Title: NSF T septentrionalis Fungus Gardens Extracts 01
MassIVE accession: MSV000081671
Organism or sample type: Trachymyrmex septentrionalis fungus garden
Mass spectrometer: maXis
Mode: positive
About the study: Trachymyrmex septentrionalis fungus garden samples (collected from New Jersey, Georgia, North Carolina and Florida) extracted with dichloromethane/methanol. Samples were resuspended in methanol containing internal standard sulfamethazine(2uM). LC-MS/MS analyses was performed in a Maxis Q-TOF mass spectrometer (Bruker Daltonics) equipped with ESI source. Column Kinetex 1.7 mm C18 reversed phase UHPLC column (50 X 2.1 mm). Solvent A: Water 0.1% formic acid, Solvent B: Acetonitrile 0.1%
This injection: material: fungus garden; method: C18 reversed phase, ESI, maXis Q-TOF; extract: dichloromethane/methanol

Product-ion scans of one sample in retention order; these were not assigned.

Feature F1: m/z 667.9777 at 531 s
No.,m/z,INTENSITY
1,259.2059,38
2,291.2152,52
3,331.2098,45
4,367.2720,42
5,386.0795,41
6,389.2451,76
7,425.3043,54
8,505.3372,70
9,563.3861,51
10,582.3574,41
11,621.4223,68
12,665.4224,100
13,666.4125,44
14,666.4682,45

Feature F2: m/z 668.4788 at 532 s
No.,m/z,INTENSITY
1,238.1250,32
2,389.2502,50
3,419.2570,33
4,447.2960,34
5,505.3287,52
6,606.1750,32
7,613.4777,60
8,621.4249,53
9,651.4537,51
10,665.3079,69
11,665.4283,100
12,666.4182,58
13,666.4693,34
14,666.4938,35

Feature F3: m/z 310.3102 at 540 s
No.,m/z,INTENSITY
1,196.1120,5
2,238.0802,2
3,241.2298,7
4,254.2453,4
5,254.8699,8
6,256.2588,7
7,268.2610,4
8,268.2986,8
9,308.2352,6
10,310.3082,100

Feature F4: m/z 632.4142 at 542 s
No.,m/z,INTENSITY
1,211.0969,29
2,216.1371,11
3,280.1537,7
4,308.1472,15
5,460.2622,15
6,516.3268,10
7,520.2864,10
8,572.3911,28
9,573.3911,17
10,629.2733,18
11,629.3975,9
12,630.2748,20
13,630.4038,30
14,632.4112,100

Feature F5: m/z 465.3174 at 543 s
No.,m/z,INTENSITY
1,192.1042,13
2,212.1098,10
3,225.0413,11
4,259.1640,11
5,278.1728,10
6,293.1631,11
7,307.2215,12
8,351.1769,11
9,353.1816,46
10,379.3021,11
11,420.3698,13
12,446.1873,15
13,463.2991,52
14,465.3145,100

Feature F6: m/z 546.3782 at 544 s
No.,m/z,INTENSITY
1,183.0666,12
2,185.0808,9
3,191.0726,5
4,223.0964,6
5,265.1438,6
6,377.1910,5
7,432.2385,7
8,434.2527,36
9,435.2521,8
10,437.2132,7
11,489.3049,6
12,544.3622,21
13,544.4369,5
14,546.3775,100

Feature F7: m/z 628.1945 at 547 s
No.,m/z,INTENSITY
1,223.0617,41
2,225.0441,44
3,226.0399,15
4,267.0023,17
5,281.0484,13
6,285.0102,37
7,299.0604,58
8,355.0699,100
9,356.0679,15
10,357.0667,28
11,359.0303,32
12,373.0793,13
13,374.0807,12
14,463.3000,14

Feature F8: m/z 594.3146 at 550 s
No.,m/z,INTENSITY
1,187.8989,1
2,226.1505,1
3,244.1139,1
4,255.2090,1
5,273.2250,1
6,279.1723,1
7,398.3853,1
8,510.3468,1
9,533.3223,1
10,563.2717,1
11,591.3752,1
12,591.4147,1
13,592.4257,1
14,594.3151,100

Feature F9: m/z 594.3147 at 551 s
No.,m/z,INTENSITY
1,236.1273,1
2,244.1131,1
3,245.1114,1
4,247.1297,1
5,260.1264,1
6,261.1175,1
7,320.1452,1
8,591.3886,1
9,594.3151,100

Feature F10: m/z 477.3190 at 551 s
No.,m/z,INTENSITY
1,169.0102,11
2,189.1616,13
3,221.1316,10
4,233.1573,11
5,240.1244,13
6,253.0709,14
7,290.0763,10
8,298.0628,12
9,365.1898,53
10,398.0991,10
11,417.2812,23
12,442.3409,14
13,459.0911,11
14,477.3192,100

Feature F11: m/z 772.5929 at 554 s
No.,m/z,INTENSITY
1,184.0752,66
2,247.2424,17
3,257.2260,26
4,274.2543,35
5,275.2378,56
6,280.2633,22
7,282.2796,19
8,292.2624,61
9,293.2624,17
10,300.2904,100
11,301.2918,28
12,556.5090,33
13,574.5186,58
14,575.5222,26

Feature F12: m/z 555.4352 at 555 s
No.,m/z,INTENSITY
1,180.1394,5
2,190.1219,38
3,208.1337,21
4,209.1320,7
5,218.1170,17
6,234.1094,11
7,236.1283,70
8,237.1299,16
9,252.1228,19
10,254.1395,100
11,255.1431,11
12,303.1529,9
13,386.2291,8
14,498.3568,12

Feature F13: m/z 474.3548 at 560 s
No.,m/z,INTENSITY
1,248.0907,14
2,249.0666,8
3,249.0865,7
4,266.2874,6
5,275.2751,7
6,305.1296,14
7,307.2361,6
8,308.2911,8
9,332.0103,7
10,360.2071,9
11,361.1890,25
12,362.2270,41
13,363.2360,19
14,474.3516,100

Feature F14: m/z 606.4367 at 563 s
No.,m/z,INTENSITY
1,235.1347,37
2,258.1494,81
3,276.1581,78
4,277.1611,52
5,304.1506,37
6,322.1674,62
7,334.1979,24
8,336.1782,100
9,337.1776,27
10,364.1716,74
11,380.2112,23
12,434.2937,57
13,435.3029,24
14,606.4281,93

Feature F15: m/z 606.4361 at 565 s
No.,m/z,INTENSITY
1,217.1224,43
2,235.1306,39
3,258.1496,90
4,259.1541,25
5,276.1602,100
6,277.1602,25
7,322.1636,96
8,323.1658,21
9,336.1786,83
10,364.1775,26
11,434.2909,84
12,435.2924,22
13,494.3080,24
14,606.4356,65

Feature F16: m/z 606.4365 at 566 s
No.,m/z,INTENSITY
1,189.1258,19
2,217.1239,33
3,235.1319,19
4,245.1191,14
5,258.1499,47
6,259.1516,21
7,276.1593,100
8,277.1556,28
9,322.1639,65
10,336.1836,46
11,364.1741,24
12,434.2899,45
13,494.3101,27
14,606.4376,32

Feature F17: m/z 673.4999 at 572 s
No.,m/z,INTENSITY
1,184.0739,5
2,211.0623,3
3,221.0824,3
4,237.0749,4
5,239.0966,5
6,266.1424,3
7,319.2243,7
8,375.2491,7
9,424.3283,3
10,452.3303,3
11,575.5085,4
12,611.4734,3
13,671.4985,5
14,673.5024,100

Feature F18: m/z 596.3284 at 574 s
No.,m/z,INTENSITY
1,239.0931,3
2,244.1104,6
3,360.1748,3
4,363.1747,2
5,364.1780,4
6,423.3617,4
7,479.2622,2
8,481.2779,4
9,482.2732,3
10,593.3974,9
11,594.3146,77
12,594.4060,9
13,594.4661,6
14,596.3304,100

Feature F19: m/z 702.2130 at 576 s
No.,m/z,INTENSITY
1,223.0637,29
2,225.0439,25
3,266.9986,10
4,281.0508,13
5,285.0085,23
6,299.0619,49
7,300.0603,13
8,341.0150,16
9,355.0695,100
10,356.0685,31
11,357.0676,22
12,359.0284,58
13,360.0296,16
14,429.0894,19

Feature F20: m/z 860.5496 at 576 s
No.,m/z,INTENSITY
1,279.2324,3
2,332.1827,5
3,333.1796,3
4,339.1496,4
5,342.1704,3
6,360.1815,7
7,379.1986,5
8,800.5223,14
9,801.5169,7
10,802.5092,4
11,857.1867,3
12,858.5346,5
13,858.7141,4
14,860.5494,100

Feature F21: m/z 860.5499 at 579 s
No.,m/z,INTENSITY
1,287.1844,2
2,332.1835,4
3,361.1872,4
4,378.1903,4
5,379.1911,4
6,415.1742,2
7,688.4140,4
8,740.4990,3
9,748.4298,5
10,800.5265,14
11,801.5251,7
12,856.5681,3
13,858.5254,7
14,860.5497,100

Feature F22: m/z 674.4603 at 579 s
No.,m/z,INTENSITY
1,184.0726,10
2,239.0849,11
3,276.1222,10
4,294.1322,27
5,295.1383,14
6,312.1456,12
7,313.0867,12
8,335.2168,35
9,391.2830,22
10,421.2553,24
11,618.4056,12
12,671.4833,100
13,672.4854,58
14,674.4639,77

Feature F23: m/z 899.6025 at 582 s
No.,m/z,INTENSITY
1,219.1744,25
2,220.1780,4
3,277.2109,1
4,366.3708,1
5,388.1771,1
6,406.1851,3
7,407.1994,2
8,424.1948,1
9,427.3077,1
10,604.5450,1
11,681.4307,3
12,682.4515,1
13,896.7387,1
14,899.5992,100

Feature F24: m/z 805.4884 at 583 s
No.,m/z,INTENSITY
1,184.0740,80
2,185.0782,25
3,415.1752,100
4,416.1778,19
5,471.2350,70
6,472.2420,21
7,524.1680,13
8,527.3038,87
9,528.3016,33
10,563.2236,27
11,564.2316,12
12,620.2932,16
13,675.3524,17
14,802.5422,19

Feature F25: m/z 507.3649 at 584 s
No.,m/z,INTENSITY
1,210.0458,17
2,211.0602,24
3,212.1484,16
4,217.1211,24
5,219.0973,30
6,302.2126,18
7,354.2820,18
8,395.2342,17
9,429.3174,17
10,431.3519,21
11,447.3450,24
12,478.3407,19
13,490.4193,19
14,507.3650,100

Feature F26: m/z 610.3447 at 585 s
No.,m/z,INTENSITY
1,221.0427,8
2,223.0622,12
3,239.0538,12
4,241.0645,10
5,350.1902,9
6,423.3596,14
7,424.3563,10
8,547.3978,21
9,548.4013,12
10,607.4135,22
11,608.3298,62
12,608.4089,8
13,608.4524,8
14,610.3452,100

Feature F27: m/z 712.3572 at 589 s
No.,m/z,INTENSITY
1,211.0609,5
2,221.0411,4
3,238.0696,5
4,244.1105,8
5,264.2704,7
6,322.1292,4
7,368.2041,20
8,369.2310,4
9,403.1110,5
10,480.3309,6
11,575.4888,4
12,709.5721,4
13,710.3395,5
14,712.3593,100

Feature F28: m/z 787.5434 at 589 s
No.,m/z,INTENSITY
1,184.0741,30
2,295.1113,6
3,311.1136,5
4,344.2863,6
5,426.2626,5
6,608.5202,5
7,675.4162,6
8,705.5467,10
9,727.5215,44
10,728.5234,16
11,729.5195,13
12,784.5662,6
13,785.5620,5
14,787.5421,100

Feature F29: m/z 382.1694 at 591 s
No.,m/z,INTENSITY
1,165.9834,18
2,166.9796,27
3,199.9654,100
4,200.9684,25
5,201.9552,9
6,202.9573,19
7,298.3107,95
8,299.3150,17
9,324.3261,9
10,331.3396,14
11,338.3435,11
12,340.3555,10
13,362.2910,9
14,380.3947,12

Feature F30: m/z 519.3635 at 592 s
No.,m/z,INTENSITY
1,208.0553,7
2,250.1445,11
3,251.0473,27
4,253.1415,9
5,307.1107,27
6,308.1111,6
7,363.1704,28
8,365.1859,7
9,407.2382,50
10,516.4264,7
11,516.5238,8
12,517.3400,7
13,517.4025,7
14,519.3634,100
